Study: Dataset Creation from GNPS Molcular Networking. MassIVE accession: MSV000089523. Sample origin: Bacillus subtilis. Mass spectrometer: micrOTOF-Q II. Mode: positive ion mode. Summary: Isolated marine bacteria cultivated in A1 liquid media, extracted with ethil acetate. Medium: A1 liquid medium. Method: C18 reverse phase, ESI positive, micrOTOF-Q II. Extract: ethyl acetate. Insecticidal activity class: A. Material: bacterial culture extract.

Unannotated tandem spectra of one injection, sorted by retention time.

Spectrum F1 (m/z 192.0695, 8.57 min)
{Masse 91.051, Int. 21.3 | Masse 92.043, Int. 10.1 | Masse 93.051, Int. 20.2 | Masse 103.041, Int. 100.0 | Masse 104.043, Int. 31.1 | Masse 106.055, Int. 12.3 | Masse 108.075, Int. 30.2 | Masse 117.055, Int. 29.7 | Masse 118.058, Int. 18.3 | Masse 121.069, Int. 18.3 | Masse 122.056, Int. 16.6 | Masse 128.015, Int. 13.9 | Masse 130.065, Int. 16.3 | Masse 177.042, Int. 25.9}

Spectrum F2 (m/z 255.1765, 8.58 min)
{Masse 94.059, Int. 12.3 | Masse 97.059, Int. 23.4 | Masse 98.051, Int. 13.5 | Masse 103.047, Int. 9.9 | Masse 112.114, Int. 15.7 | Masse 113.020, Int. 12.9 | Masse 115.055, Int. 14.4 | Masse 116.050, Int. 25.8 | Masse 118.059, Int. 11.0 | Masse 123.073, Int. 10.3 | Masse 130.120, Int. 100.0 | Masse 139.091, Int. 10.1 | Masse 145.066, Int. 11.6 | Masse 253.132, Int. 26.4}

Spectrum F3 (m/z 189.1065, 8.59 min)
{Masse 100.034, Int. 36.3 | Masse 102.043, Int. 35.5 | Masse 103.039, Int. 42.7 | Masse 104.035, Int. 50.8 | Masse 105.039, Int. 71.8 | Masse 115.060, Int. 50.8 | Masse 116.055, Int. 54.1 | Masse 117.080, Int. 36.3 | Masse 118.060, Int. 50.0 | Masse 130.064, Int. 100.0 | Masse 144.091, Int. 41.1 | Masse 145.074, Int. 86.3 | Masse 171.082, Int. 64.5 | Masse 187.110, Int. 38.7}

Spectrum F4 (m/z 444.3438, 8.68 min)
{Masse 91.051, Int. 3.7 | Masse 98.091, Int. 6.5 | Masse 106.060, Int. 2.8 | Masse 123.079, Int. 2.9 | Masse 279.079, Int. 2.9 | Masse 284.138, Int. 2.7 | Masse 373.062, Int. 2.8 | Masse 396.323, Int. 7.0 | Masse 398.316, Int. 4.9 | Masse 411.179, Int. 2.6 | Masse 424.286, Int. 3.3 | Masse 442.170, Int. 4.5 | Masse 442.287, Int. 6.3 | Masse 444.343, Int. 100.0}

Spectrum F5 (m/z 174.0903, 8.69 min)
{Masse 89.036, Int. 4.1 | Masse 91.047, Int. 9.7 | Masse 102.045, Int. 14.9 | Masse 103.053, Int. 22.1 | Masse 116.060, Int. 6.1 | Masse 117.053, Int. 4.2 | Masse 118.068, Int. 31.0 | Masse 128.047, Int. 4.5 | Masse 129.033, Int. 5.7 | Masse 130.062, Int. 100.0 | Masse 144.043, Int. 5.4 | Masse 145.081, Int. 5.7 | Masse 146.067, Int. 5.8 | Masse 147.049, Int. 4.1}

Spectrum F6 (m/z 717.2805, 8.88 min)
{Masse 130.081, Int. 12.4 | Masse 338.123, Int. 9.0 | Masse 347.132, Int. 8.1 | Masse 391.301, Int. 6.7 | Masse 394.113, Int. 8.1 | Masse 420.129, Int. 25.2 | Masse 431.126, Int. 10.0 | Masse 461.160, Int. 7.4 | Masse 462.165, Int. 8.1 | Masse 467.197, Int. 7.7 | Masse 503.165, Int. 12.3 | Masse 549.209, Int. 100.0 | Masse 550.205, Int. 22.7 | Masse 717.274, Int. 72.2}

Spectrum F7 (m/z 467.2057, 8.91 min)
{Masse 99.039, Int. 6.3 | Masse 268.109, Int. 2.7 | Masse 269.109, Int. 4.6 | Masse 282.103, Int. 33.4 | Masse 283.108, Int. 9.8 | Masse 293.106, Int. 4.4 | Masse 310.101, Int. 6.5 | Masse 311.103, Int. 18.5 | Masse 312.109, Int. 5.4 | Masse 337.136, Int. 2.9 | Masse 361.122, Int. 4.0 | Masse 364.108, Int. 2.6 | Masse 365.108, Int. 5.3 | Masse 467.207, Int. 100.0}

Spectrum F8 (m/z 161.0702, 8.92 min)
{Masse 90.023, Int. 29.9 | Masse 91.051, Int. 26.0 | Masse 92.030, Int. 54.3 | Masse 104.054, Int. 37.8 | Masse 106.061, Int. 39.4 | Masse 111.009, Int. 36.2 | Masse 112.022, Int. 32.3 | Masse 118.055, Int. 41.7 | Masse 121.992, Int. 16.5 | Masse 129.036, Int. 45.7 | Masse 131.064, Int. 44.9 | Masse 132.041, Int. 16.5 | Masse 133.079, Int. 100.0 | Masse 161.071, Int. 36.2}

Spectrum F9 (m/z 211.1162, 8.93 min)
{Masse 98.051, Int. 7.9 | Masse 113.034, Int. 9.3 | Masse 114.083, Int. 17.4 | Masse 115.052, Int. 81.5 | Masse 125.065, Int. 10.6 | Masse 128.060, Int. 10.8 | Masse 129.061, Int. 12.2 | Masse 130.059, Int. 24.4 | Masse 139.046, Int. 8.2 | Masse 154.068, Int. 100.0 | Masse 155.068, Int. 21.1 | Masse 156.072, Int. 12.5 | Masse 181.083, Int. 18.8 | Masse 182.084, Int. 25.9}

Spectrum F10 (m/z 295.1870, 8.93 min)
{Masse 103.052, Int. 4.6 | Masse 105.067, Int. 2.1 | Masse 108.062, Int. 2.0 | Masse 126.039, Int. 2.1 | Masse 130.062, Int. 4.4 | Masse 133.077, Int. 3.0 | Masse 259.091, Int. 1.9 | Masse 265.140, Int. 2.2 | Masse 276.104, Int. 2.3 | Masse 277.160, Int. 3.5 | Masse 278.116, Int. 3.5 | Masse 279.129, Int. 4.2 | Masse 293.109, Int. 6.6 | Masse 295.189, Int. 100.0}

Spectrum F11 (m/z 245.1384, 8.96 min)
{Masse 91.050, Int. 3.4 | Masse 98.056, Int. 28.3 | Masse 99.058, Int. 2.1 | Masse 103.052, Int. 40.2 | Masse 104.056, Int. 4.2 | Masse 105.068, Int. 2.4 | Masse 112.026, Int. 2.2 | Masse 120.079, Int. 100.0 | Masse 121.083, Int. 8.8 | Masse 125.068, Int. 2.4 | Masse 137.069, Int. 3.3 | Masse 153.068, Int. 3.7 | Masse 154.075, Int. 9.0}

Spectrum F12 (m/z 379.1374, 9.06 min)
{Masse 257.107, Int. 23.0 | Masse 258.111, Int. 12.0 | Masse 269.117, Int. 8.2 | Masse 279.104, Int. 8.2 | Masse 282.079, Int. 12.7 | Masse 297.121, Int. 27.3 | Masse 300.101, Int. 10.1 | Masse 317.108, Int. 13.0 | Masse 324.135, Int. 100.0 | Masse 325.135, Int. 25.5 | Masse 352.128, Int. 11.7 | Masse 360.121, Int. 81.9 | Masse 361.116, Int. 30.3 | Masse 377.148, Int. 40.0}

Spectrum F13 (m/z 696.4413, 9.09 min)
{Masse 309.197, Int. 4.9 | Masse 323.147, Int. 5.2 | Masse 325.204, Int. 11.4 | Masse 353.223, Int. 4.5 | Masse 414.334, Int. 54.3 | Masse 415.336, Int. 17.7 | Masse 441.269, Int. 5.3 | Masse 454.143, Int. 6.3 | Masse 483.211, Int. 13.5 | Masse 591.356, Int. 7.4 | Masse 679.410, Int. 71.2 | Masse 680.418, Int. 38.8 | Masse 681.421, Int. 7.5 | Masse 696.436, Int. 100.0}

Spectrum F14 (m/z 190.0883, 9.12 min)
{Masse 89.029, Int. 18.1 | Masse 95.037, Int. 22.5 | Masse 102.052, Int. 14.3 | Masse 103.049, Int. 27.6 | Masse 104.045, Int. 18.8 | Masse 107.058, Int. 21.8 | Masse 108.043, Int. 35.8 | Masse 115.054, Int. 100.0 | Masse 116.049, Int. 33.1 | Masse 117.052, Int. 35.8 | Masse 123.124, Int. 16.7 | Masse 126.038, Int. 16.7 | Masse 132.072, Int. 18.4 | Masse 146.054, Int. 18.8}

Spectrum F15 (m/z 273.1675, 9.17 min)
{Masse 103.058, Int. 2.5 | Masse 105.064, Int. 2.5 | Masse 113.055, Int. 2.5 | Masse 115.052, Int. 2.3 | Masse 116.054, Int. 3.2 | Masse 118.046, Int. 4.5 | Masse 128.045, Int. 2.2 | Masse 138.070, Int. 2.7 | Masse 142.060, Int. 2.8 | Masse 158.063, Int. 4.0 | Masse 253.102, Int. 4.2 | Masse 255.105, Int. 2.3 | Masse 271.138, Int. 6.6 | Masse 273.167, Int. 100.0}

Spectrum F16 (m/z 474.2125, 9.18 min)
{Masse 96.076, Int. 42.4 | Masse 106.068, Int. 4.8 | Masse 282.117, Int. 9.9 | Masse 298.127, Int. 5.2 | Masse 312.130, Int. 5.0 | Masse 340.127, Int. 5.5 | Masse 419.205, Int. 100.0 | Masse 420.215, Int. 29.0 | Masse 421.198, Int. 7.6 | Masse 446.213, Int. 54.3 | Masse 447.219, Int. 12.1 | Masse 457.238, Int. 6.8 | Masse 472.198, Int. 12.1 | Masse 474.209, Int. 98.6}

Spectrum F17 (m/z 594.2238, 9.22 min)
{Masse 98.090, Int. 16.7 | Masse 312.123, Int. 15.1 | Masse 325.101, Int. 30.6 | Masse 348.104, Int. 15.3 | Masse 404.147, Int. 29.6 | Masse 414.335, Int. 15.3 | Masse 461.124, Int. 17.1 | Masse 465.153, Int. 68.2 | Masse 466.153, Int. 33.8 | Masse 533.211, Int. 20.1 | Masse 577.272, Int. 15.3 | Masse 578.193, Int. 20.9 | Masse 592.380, Int. 100.0 | Masse 594.229, Int. 46.9}

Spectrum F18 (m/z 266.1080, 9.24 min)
{Masse 91.051, Int. 40.9 | Masse 95.056, Int. 39.4 | Masse 107.050, Int. 41.6 | Masse 110.054, Int. 48.2 | Masse 113.039, Int. 43.1 | Masse 117.092, Int. 55.5 | Masse 119.071, Int. 40.1 | Masse 121.066, Int. 100.0 | Masse 130.070, Int. 78.1 | Masse 134.096, Int. 56.9 | Masse 138.022, Int. 38.7 | Masse 148.077, Int. 40.1 | Masse 152.072, Int. 43.1 | Masse 266.105, Int. 85.4}

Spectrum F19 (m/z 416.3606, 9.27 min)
{Masse 98.093, Int. 33.1 | Masse 99.092, Int. 2.4 | Masse 105.066, Int. 2.7 | Masse 109.105, Int. 2.1 | Masse 398.315, Int. 2.7 | Masse 414.334, Int. 100.0}

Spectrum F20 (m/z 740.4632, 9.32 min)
{Masse 89.057, Int. 4.2 | Masse 130.064, Int. 8.3 | Masse 133.085, Int. 4.3 | Masse 284.136, Int. 5.2 | Masse 325.206, Int. 4.4 | Masse 353.213, Int. 5.1 | Masse 397.248, Int. 4.3 | Masse 455.150, Int. 3.9 | Masse 457.185, Int. 11.3 | Masse 591.359, Int. 4.2 | Masse 723.434, Int. 62.4 | Masse 724.443, Int. 16.1 | Masse 725.448, Int. 5.7 | Masse 740.461, Int. 100.0}

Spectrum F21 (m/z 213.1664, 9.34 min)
{Masse 91.052, Int. 100.0 | Masse 94.019, Int. 49.1 | Masse 98.058, Int. 76.4 | Masse 100.073, Int. 57.3 | Masse 103.045, Int. 42.7 | Masse 113.044, Int. 51.8 | Masse 114.027, Int. 43.6 | Masse 115.047, Int. 67.3 | Masse 118.060, Int. 40.0 | Masse 123.076, Int. 54.5 | Masse 124.982, Int. 42.7 | Masse 128.062, Int. 56.3 | Masse 130.063, Int. 50.9 | Masse 139.056, Int. 42.7}

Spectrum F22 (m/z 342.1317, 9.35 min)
{Masse 103.052, Int. 9.4 | Masse 106.056, Int. 9.3 | Masse 130.066, Int. 10.0 | Masse 137.051, Int. 12.0 | Masse 262.090, Int. 11.8 | Masse 266.138, Int. 10.4 | Masse 279.110, Int. 13.3 | Masse 282.124, Int. 18.1 | Masse 293.089, Int. 10.1 | Masse 297.154, Int. 11.7 | Masse 324.169, Int. 11.3 | Masse 325.118, Int. 20.3 | Masse 340.169, Int. 15.5 | Masse 342.134, Int. 100.0}

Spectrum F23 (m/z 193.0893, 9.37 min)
{Masse 91.047, Int. 11.3 | Masse 93.045, Int. 9.9 | Masse 95.049, Int. 9.7 | Masse 98.066, Int. 12.0 | Masse 101.024, Int. 8.8 | Masse 103.050, Int. 100.0 | Masse 104.040, Int. 5.5 | Masse 106.068, Int. 32.0 | Masse 121.065, Int. 10.4 | Masse 131.049, Int. 21.9 | Masse 132.036, Int. 6.5 | Masse 147.094, Int. 5.1 | Masse 149.100, Int. 9.9 | Masse 151.085, Int. 11.1}

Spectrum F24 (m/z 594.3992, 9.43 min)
{Masse 98.090, Int. 6.9 | Masse 130.070, Int. 6.2 | Masse 284.135, Int. 15.7 | Masse 285.134, Int. 4.4 | Masse 296.112, Int. 4.0 | Masse 306.115, Int. 4.5 | Masse 308.139, Int. 4.9 | Masse 309.132, Int. 3.7 | Masse 311.092, Int. 3.9 | Masse 312.127, Int. 11.2 | Masse 384.070, Int. 3.5 | Masse 591.314, Int. 3.4 | Masse 592.370, Int. 7.2 | Masse 594.396, Int. 100.0}

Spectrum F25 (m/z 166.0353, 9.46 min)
{Masse 94.061, Int. 9.8 | Masse 97.008, Int. 100.0 | Masse 100.993, Int. 10.8 | Masse 103.040, Int. 10.3 | Masse 104.047, Int. 11.6 | Masse 105.066, Int. 12.9 | Masse 106.064, Int. 38.0 | Masse 122.064, Int. 14.4 | Masse 123.995, Int. 13.1 | Masse 125.003, Int. 74.3 | Masse 126.008, Int. 12.6 | Masse 137.105, Int. 23.1 | Masse 148.076, Int. 10.5 | Masse 166.033, Int. 40.4}

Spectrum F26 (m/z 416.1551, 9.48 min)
{Masse 98.092, Int. 10.7 | Masse 414.335, Int. 100.0}

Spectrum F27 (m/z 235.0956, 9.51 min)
{Masse 91.050, Int. 63.9 | Masse 93.060, Int. 78.9 | Masse 103.044, Int. 68.7 | Masse 105.062, Int. 55.8 | Masse 106.066, Int. 47.6 | Masse 115.053, Int. 95.9 | Masse 117.051, Int. 65.3 | Masse 118.066, Int. 92.5 | Masse 128.048, Int. 42.8 | Masse 140.045, Int. 100.0 | Masse 149.108, Int. 55.1 | Masse 155.071, Int. 48.3 | Masse 205.076, Int. 45.6 | Masse 206.091, Int. 50.3}

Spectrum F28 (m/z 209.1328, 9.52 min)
{Masse 95.009, Int. 15.2 | Masse 103.052, Int. 12.6 | Masse 105.069, Int. 17.9 | Masse 106.062, Int. 14.6 | Masse 107.056, Int. 29.8 | Masse 108.061, Int. 14.6 | Masse 115.052, Int. 52.2 | Masse 118.056, Int. 12.8 | Masse 121.072, Int. 100.0 | Masse 122.078, Int. 20.1 | Masse 133.064, Int. 14.1 | Masse 137.105, Int. 21.3 | Masse 140.046, Int. 12.6 | Masse 163.124, Int. 38.1}

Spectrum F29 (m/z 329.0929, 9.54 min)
{Masse 115.052, Int. 13.6 | Masse 118.024, Int. 15.4 | Masse 123.076, Int. 100.0 | Masse 132.083, Int. 17.1 | Masse 267.111, Int. 18.8 | Masse 269.139, Int. 13.4 | Masse 282.129, Int. 20.3 | Masse 287.120, Int. 13.6 | Masse 298.136, Int. 17.4 | Masse 300.153, Int. 28.8 | Masse 310.132, Int. 13.4 | Masse 311.137, Int. 21.1 | Masse 327.142, Int. 39.2 | Masse 327.261, Int. 13.4}

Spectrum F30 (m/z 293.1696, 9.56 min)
{Masse 103.052, Int. 11.7 | Masse 105.067, Int. 3.4 | Masse 111.078, Int. 4.2 | Masse 134.055, Int. 3.9 | Masse 143.122, Int. 3.6 | Masse 181.097, Int. 3.6 | Masse 263.072, Int. 3.4 | Masse 274.108, Int. 3.4 | Masse 276.191, Int. 3.8 | Masse 277.072, Int. 6.9 | Masse 278.023, Int. 4.2 | Masse 278.127, Int. 3.5 | Masse 291.243, Int. 5.6 | Masse 293.167, Int. 100.0}

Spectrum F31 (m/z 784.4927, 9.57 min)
{Masse 130.100, Int. 15.7 | Masse 255.112, Int. 16.0 | Masse 305.139, Int. 18.2 | Masse 324.121, Int. 15.7 | Masse 409.274, Int. 15.7 | Masse 432.170, Int. 15.7 | Masse 467.206, Int. 15.7 | Masse 472.168, Int. 17.9 | Masse 499.176, Int. 33.9 | Masse 744.310, Int. 16.9 | Masse 767.468, Int. 49.9 | Masse 768.460, Int. 19.1 | Masse 769.457, Int. 16.6 | Masse 784.482, Int. 100.0}

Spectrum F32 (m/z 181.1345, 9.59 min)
{Masse 92.054, Int. 69.2 | Masse 93.052, Int. 92.3 | Masse 103.050, Int. 34.6 | Masse 106.072, Int. 31.5 | Masse 108.061, Int. 100.0 | Masse 109.055, Int. 40.8 | Masse 110.066, Int. 71.5 | Masse 119.062, Int. 69.2 | Masse 121.060, Int. 29.2 | Masse 125.050, Int. 33.1 | Masse 132.075, Int. 43.8 | Masse 135.088, Int. 73.1 | Masse 144.076, Int. 59.2 | Masse 163.120, Int. 37.7}

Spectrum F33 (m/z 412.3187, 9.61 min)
{Masse 98.093, Int. 10.2 | Masse 105.068, Int. 1.8 | Masse 107.085, Int. 0.9 | Masse 108.089, Int. 0.7 | Masse 109.093, Int. 0.6 | Masse 119.080, Int. 1.1 | Masse 126.127, Int. 1.0 | Masse 150.126, Int. 2.4 | Masse 164.142, Int. 0.9 | Masse 394.322, Int. 1.0 | Masse 398.307, Int. 1.1 | Masse 410.214, Int. 1.1 | Masse 410.274, Int. 1.2 | Masse 412.318, Int. 100.0}

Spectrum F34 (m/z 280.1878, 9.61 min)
{Masse 93.052, Int. 2.0 | Masse 94.060, Int. 11.1 | Masse 103.041, Int. 1.8 | Masse 106.059, Int. 2.3 | Masse 109.052, Int. 2.1 | Masse 122.059, Int. 23.2 | Masse 123.065, Int. 2.0 | Masse 135.064, Int. 3.5 | Masse 136.071, Int. 8.2 | Masse 148.074, Int. 3.2 | Masse 262.175, Int. 25.0 | Masse 263.180, Int. 5.0 | Masse 264.171, Int. 1.9 | Masse 280.189, Int. 100.0}

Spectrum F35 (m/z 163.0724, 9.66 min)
{Masse 89.045, Int. 21.0 | Masse 91.051, Int. 94.2 | Masse 92.050, Int. 22.8 | Masse 102.039, Int. 14.7 | Masse 103.047, Int. 72.8 | Masse 104.982, Int. 9.4 | Masse 105.069, Int. 67.4 | Masse 106.068, Int. 40.2 | Masse 107.088, Int. 20.1 | Masse 108.070, Int. 21.0 | Masse 115.058, Int. 75.0 | Masse 116.061, Int. 15.6 | Masse 117.070, Int. 100.0 | Masse 118.070, Int. 46.4}

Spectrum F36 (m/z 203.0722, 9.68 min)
{Masse 89.036, Int. 30.5 | Masse 103.046, Int. 42.9 | Masse 104.045, Int. 67.2 | Masse 105.057, Int. 29.4 | Masse 107.058, Int. 41.8 | Masse 109.026, Int. 49.1 | Masse 115.057, Int. 58.7 | Masse 116.058, Int. 100.0 | Masse 120.045, Int. 75.1 | Masse 129.037, Int. 28.8 | Masse 130.065, Int. 59.9 | Masse 132.058, Int. 28.2 | Masse 143.062, Int. 32.2 | Masse 148.013, Int. 28.8}

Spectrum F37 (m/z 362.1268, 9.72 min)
{Masse 96.043, Int. 18.3 | Masse 109.057, Int. 33.9 | Masse 110.056, Int. 19.7 | Masse 113.026, Int. 24.2 | Masse 115.053, Int. 41.0 | Masse 295.114, Int. 22.6 | Masse 317.107, Int. 29.0 | Masse 318.120, Int. 37.3 | Masse 319.132, Int. 15.8 | Masse 329.083, Int. 17.4 | Masse 331.149, Int. 16.1 | Masse 343.167, Int. 23.1 | Masse 345.132, Int. 22.4 | Masse 360.197, Int. 100.0}

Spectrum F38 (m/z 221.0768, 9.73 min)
{Masse 99.025, Int. 12.6 | Masse 102.041, Int. 9.7 | Masse 105.032, Int. 11.9 | Masse 107.050, Int. 8.9 | Masse 113.037, Int. 10.1 | Masse 115.054, Int. 100.0 | Masse 119.057, Int. 11.4 | Masse 120.077, Int. 11.6 | Masse 135.089, Int. 27.5 | Masse 136.090, Int. 10.7 | Masse 139.067, Int. 17.9 | Masse 140.050, Int. 75.7 | Masse 168.108, Int. 11.4 | Masse 192.075, Int. 13.3}

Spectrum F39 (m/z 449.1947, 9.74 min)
{Masse 299.134, Int. 19.3 | Masse 315.123, Int. 18.1 | Masse 318.103, Int. 16.7 | Masse 319.128, Int. 38.5 | Masse 327.107, Int. 15.3 | Masse 362.127, Int. 47.7 | Masse 388.277, Int. 19.3 | Masse 430.134, Int. 20.7 | Masse 430.269, Int. 18.1 | Masse 431.195, Int. 38.5 | Masse 433.166, Int. 36.6 | Masse 447.180, Int. 70.0 | Masse 447.305, Int. 63.4 | Masse 449.199, Int. 100.0}

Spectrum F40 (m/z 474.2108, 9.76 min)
{Masse 96.077, Int. 29.3 | Masse 118.062, Int. 4.2 | Masse 263.102, Int. 4.4 | Masse 281.125, Int. 8.7 | Masse 322.133, Int. 4.9 | Masse 419.210, Int. 100.0 | Masse 420.207, Int. 34.5 | Masse 421.209, Int. 8.3 | Masse 446.212, Int. 57.9 | Masse 447.212, Int. 15.0 | Masse 456.210, Int. 5.9 | Masse 457.232, Int. 3.7 | Masse 472.173, Int. 6.1 | Masse 474.212, Int. 91.4}

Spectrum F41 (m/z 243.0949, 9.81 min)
{Masse 91.048, Int. 10.2 | Masse 102.044, Int. 6.2 | Masse 103.052, Int. 100.0 | Masse 104.050, Int. 37.4 | Masse 116.048, Int. 30.9 | Masse 117.056, Int. 8.0 | Masse 118.063, Int. 25.6 | Masse 128.056, Int. 3.5 | Masse 130.060, Int. 16.1 | Masse 134.063, Int. 3.9 | Masse 145.075, Int. 9.9 | Masse 157.063, Int. 3.9 | Masse 170.070, Int. 3.6 | Masse 172.084, Int. 3.1}

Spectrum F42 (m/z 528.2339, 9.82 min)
{Masse 103.054, Int. 2.2 | Masse 118.069, Int. 2.1 | Masse 130.063, Int. 94.8 | Masse 131.066, Int. 13.2 | Masse 172.090, Int. 8.7 | Masse 216.085, Int. 3.3 | Masse 243.092, Int. 19.0 | Masse 244.085, Int. 2.4 | Masse 284.131, Int. 2.2 | Masse 286.155, Int. 100.0 | Masse 287.157, Int. 15.1 | Masse 288.149, Int. 2.4 | Masse 526.237, Int. 2.1}

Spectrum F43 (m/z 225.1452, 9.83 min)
{Masse 103.053, Int. 16.0 | Masse 106.059, Int. 15.4 | Masse 107.056, Int. 15.5 | Masse 115.053, Int. 90.3 | Masse 128.049, Int. 20.9 | Masse 129.052, Int. 39.5 | Masse 130.069, Int. 18.3 | Masse 131.057, Int. 17.8 | Masse 141.057, Int. 25.4 | Masse 146.058, Int. 15.4 | Masse 154.067, Int. 100.0 | Masse 155.073, Int. 52.2 | Masse 181.080, Int. 41.9 | Masse 182.087, Int. 36.4}

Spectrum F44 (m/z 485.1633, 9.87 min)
{Masse 103.050, Int. 84.5 | Masse 145.085, Int. 77.4 | Masse 172.083, Int. 88.0 | Masse 243.100, Int. 83.1 | Masse 268.147, Int. 43.7 | Masse 283.085, Int. 42.2 | Masse 310.130, Int. 51.4 | Masse 337.115, Int. 46.5 | Masse 351.134, Int. 47.9 | Masse 359.118, Int. 57.7 | Masse 373.136, Int. 42.9 | Masse 437.241, Int. 51.4 | Masse 468.172, Int. 44.4 | Masse 483.208, Int. 100.0}

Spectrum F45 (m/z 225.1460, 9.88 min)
{Masse 103.049, Int. 100.0 | Masse 104.051, Int. 19.0 | Masse 113.035, Int. 30.0 | Masse 114.047, Int. 31.0 | Masse 115.052, Int. 52.1 | Masse 116.047, Int. 22.1 | Masse 127.047, Int. 22.8 | Masse 130.069, Int. 24.4 | Masse 131.067, Int. 23.4 | Masse 154.066, Int. 62.5 | Masse 155.065, Int. 37.6 | Masse 156.069, Int. 33.3 | Masse 181.084, Int. 52.1 | Masse 182.088, Int. 39.6}

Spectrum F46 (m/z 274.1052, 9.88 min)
{Masse 91.048, Int. 14.5 | Masse 95.037, Int. 6.0 | Masse 100.070, Int. 8.5 | Masse 105.068, Int. 7.5 | Masse 107.059, Int. 13.1 | Masse 111.076, Int. 5.7 | Masse 115.062, Int. 6.2 | Masse 120.085, Int. 5.7 | Masse 130.059, Int. 8.9 | Masse 259.080, Int. 18.6 | Masse 260.092, Int. 5.7 | Masse 264.759, Int. 5.7 | Masse 272.124, Int. 13.0 | Masse 274.104, Int. 100.0}

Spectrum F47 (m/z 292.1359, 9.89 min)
{Masse 103.048, Int. 15.9 | Masse 104.046, Int. 26.8 | Masse 117.059, Int. 12.9 | Masse 118.068, Int. 10.5 | Masse 130.063, Int. 100.0 | Masse 158.058, Int. 30.5 | Masse 256.956, Int. 9.8 | Masse 263.189, Int. 10.4 | Masse 274.086, Int. 16.3 | Masse 275.080, Int. 40.1 | Masse 275.212, Int. 13.5 | Masse 276.112, Int. 11.5 | Masse 277.064, Int. 15.2 | Masse 290.127, Int. 17.9}

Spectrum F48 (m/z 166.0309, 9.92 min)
{Masse 94.010, Int. 6.1 | Masse 96.002, Int. 18.1 | Masse 103.050, Int. 13.2 | Masse 104.048, Int. 16.3 | Masse 104.968, Int. 7.1 | Masse 105.068, Int. 100.0 | Masse 109.013, Int. 10.4 | Masse 122.073, Int. 16.3 | Masse 123.998, Int. 9.5 | Masse 126.044, Int. 12.3 | Masse 139.027, Int. 13.8 | Masse 166.029, Int. 45.7}

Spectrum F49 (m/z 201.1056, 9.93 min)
{Masse 91.049, Int. 36.8 | Masse 93.039, Int. 42.0 | Masse 95.048, Int. 35.8 | Masse 96.052, Int. 22.6 | Masse 104.041, Int. 34.4 | Masse 107.052, Int. 100.0 | Masse 108.056, Int. 39.2 | Masse 113.985, Int. 20.3 | Masse 114.060, Int. 20.3 | Masse 120.059, Int. 22.2 | Masse 125.067, Int. 41.5 | Masse 130.076, Int. 20.8 | Masse 131.048, Int. 39.2 | Masse 146.113, Int. 26.9}

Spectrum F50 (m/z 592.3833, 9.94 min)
{Masse 98.091, Int. 4.4 | Masse 126.051, Int. 4.3 | Masse 286.095, Int. 3.2 | Masse 305.082, Int. 3.6 | Masse 316.113, Int. 3.2 | Masse 330.161, Int. 3.5 | Masse 398.144, Int. 3.5 | Masse 412.309, Int. 5.0 | Masse 413.066, Int. 4.0 | Masse 430.333, Int. 3.7 | Masse 431.326, Int. 7.3 | Masse 575.259, Int. 3.2 | Masse 590.262, Int. 5.3 | Masse 592.379, Int. 100.0}

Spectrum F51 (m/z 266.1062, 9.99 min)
{Masse 96.076, Int. 72.4 | Masse 105.117, Int. 68.9 | Masse 106.064, Int. 93.1 | Masse 107.071, Int. 91.3 | Masse 108.039, Int. 77.6 | Masse 109.098, Int. 77.6 | Masse 110.032, Int. 75.8 | Masse 124.033, Int. 82.8 | Masse 128.057, Int. 94.8 | Masse 130.056, Int. 74.1 | Masse 135.050, Int. 93.1 | Masse 165.979, Int. 87.9 | Masse 184.014, Int. 100.0 | Masse 247.112, Int. 98.3}

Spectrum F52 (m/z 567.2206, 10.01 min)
{Masse 295.118, Int. 21.6 | Masse 295.202, Int. 13.6 | Masse 296.133, Int. 17.4 | Masse 309.116, Int. 15.1 | Masse 310.100, Int. 14.7 | Masse 337.109, Int. 16.8 | Masse 345.124, Int. 17.4 | Masse 350.136, Int. 19.3 | Masse 374.129, Int. 17.4 | Masse 438.144, Int. 84.9 | Masse 439.129, Int. 18.9 | Masse 495.213, Int. 14.4 | Masse 565.268, Int. 15.0 | Masse 567.227, Int. 100.0}

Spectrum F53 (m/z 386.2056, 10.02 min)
{Masse 106.061, Int. 30.1 | Masse 257.164, Int. 23.7 | Masse 273.156, Int. 20.9 | Masse 281.151, Int. 12.6 | Masse 282.128, Int. 15.3 | Masse 284.121, Int. 100.0 | Masse 302.140, Int. 23.5 | Masse 303.141, Int. 18.1 | Masse 309.132, Int. 15.0 | Masse 341.160, Int. 14.4 | Masse 368.167, Int. 27.9 | Masse 369.141, Int. 17.1 | Masse 370.146, Int. 12.3 | Masse 384.141, Int. 19.6}

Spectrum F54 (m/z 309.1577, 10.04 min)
{Masse 103.052, Int. 13.3 | Masse 129.066, Int. 7.7 | Masse 182.085, Int. 6.1 | Masse 272.105, Int. 8.8 | Masse 273.138, Int. 8.9 | Masse 275.074, Int. 9.8 | Masse 275.196, Int. 11.4 | Masse 278.166, Int. 5.9 | Masse 290.116, Int. 54.3 | Masse 291.139, Int. 44.6 | Masse 292.138, Int. 13.6 | Masse 293.101, Int. 15.9 | Masse 307.141, Int. 14.4 | Masse 309.159, Int. 100.0}

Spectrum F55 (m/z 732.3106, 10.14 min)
{Masse 146.067, Int. 3.4 | Masse 294.073, Int. 3.3 | Masse 296.067, Int. 3.9 | Masse 311.117, Int. 6.4 | Masse 336.095, Int. 3.2 | Masse 354.118, Int. 4.7 | Masse 364.172, Int. 4.0 | Masse 379.149, Int. 3.3 | Masse 392.129, Int. 3.9 | Masse 483.193, Int. 7.0 | Masse 484.194, Int. 8.5 | Masse 490.193, Int. 3.1 | Masse 730.310, Int. 12.7 | Masse 732.313, Int. 100.0}

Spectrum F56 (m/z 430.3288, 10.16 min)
{Masse 98.092, Int. 8.1 | Masse 99.097, Int. 1.0 | Masse 119.050, Int. 0.8 | Masse 260.237, Int. 1.6 | Masse 269.195, Int. 0.8 | Masse 288.245, Int. 1.2 | Masse 297.134, Int. 0.8 | Masse 351.116, Int. 1.0 | Masse 387.145, Int. 0.8 | Masse 396.078, Int. 0.9 | Masse 412.316, Int. 1.1 | Masse 428.140, Int. 1.4 | Masse 428.343, Int. 10.9 | Masse 430.329, Int. 100.0}

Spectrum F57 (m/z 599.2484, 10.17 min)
{Masse 295.124, Int. 5.4 | Masse 337.109, Int. 14.0 | Masse 350.125, Int. 4.6 | Masse 374.127, Int. 16.1 | Masse 375.127, Int. 5.6 | Masse 376.145, Int. 4.6 | Masse 420.130, Int. 16.2 | Masse 438.144, Int. 62.5 | Masse 439.144, Int. 18.8 | Masse 549.203, Int. 5.6 | Masse 567.222, Int. 100.0 | Masse 568.222, Int. 33.8 | Masse 569.236, Int. 5.8 | Masse 581.232, Int. 4.4}

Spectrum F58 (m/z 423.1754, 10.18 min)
{Masse 106.029, Int. 28.3 | Masse 113.068, Int. 6.4 | Masse 124.037, Int. 66.7 | Masse 125.042, Int. 5.9 | Masse 265.057, Int. 5.9 | Masse 282.128, Int. 26.1 | Masse 283.121, Int. 13.4 | Masse 300.131, Int. 100.0 | Masse 301.141, Int. 15.4 | Masse 312.131, Int. 13.2 | Masse 390.147, Int. 9.4 | Masse 405.177, Int. 16.1 | Masse 406.220, Int. 9.1 | Masse 421.202, Int. 10.5}

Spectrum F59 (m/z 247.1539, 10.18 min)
{Masse 91.049, Int. 11.3 | Masse 103.052, Int. 100.0 | Masse 104.054, Int. 24.5 | Masse 105.070, Int. 17.3 | Masse 110.056, Int. 5.2 | Masse 113.029, Int. 18.1 | Masse 115.052, Int. 8.9 | Masse 117.059, Int. 6.8 | Masse 120.078, Int. 94.6 | Masse 121.080, Int. 9.4 | Masse 122.102, Int. 6.0 | Masse 130.041, Int. 11.7 | Masse 144.087, Int. 5.9 | Masse 151.081, Int. 6.0}

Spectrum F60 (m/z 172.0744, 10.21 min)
{Masse 102.043, Int. 100.0 | Masse 103.046, Int. 46.1 | Masse 104.042, Int. 14.1 | Masse 105.052, Int. 15.5 | Masse 117.051, Int. 24.9 | Masse 126.052, Int. 11.3 | Masse 127.039, Int. 9.4 | Masse 128.060, Int. 13.8 | Masse 129.050, Int. 19.1 | Masse 130.058, Int. 18.0 | Masse 133.035, Int. 10.2 | Masse 143.078, Int. 12.2 | Masse 144.083, Int. 19.1 | Masse 172.078, Int. 11.3}
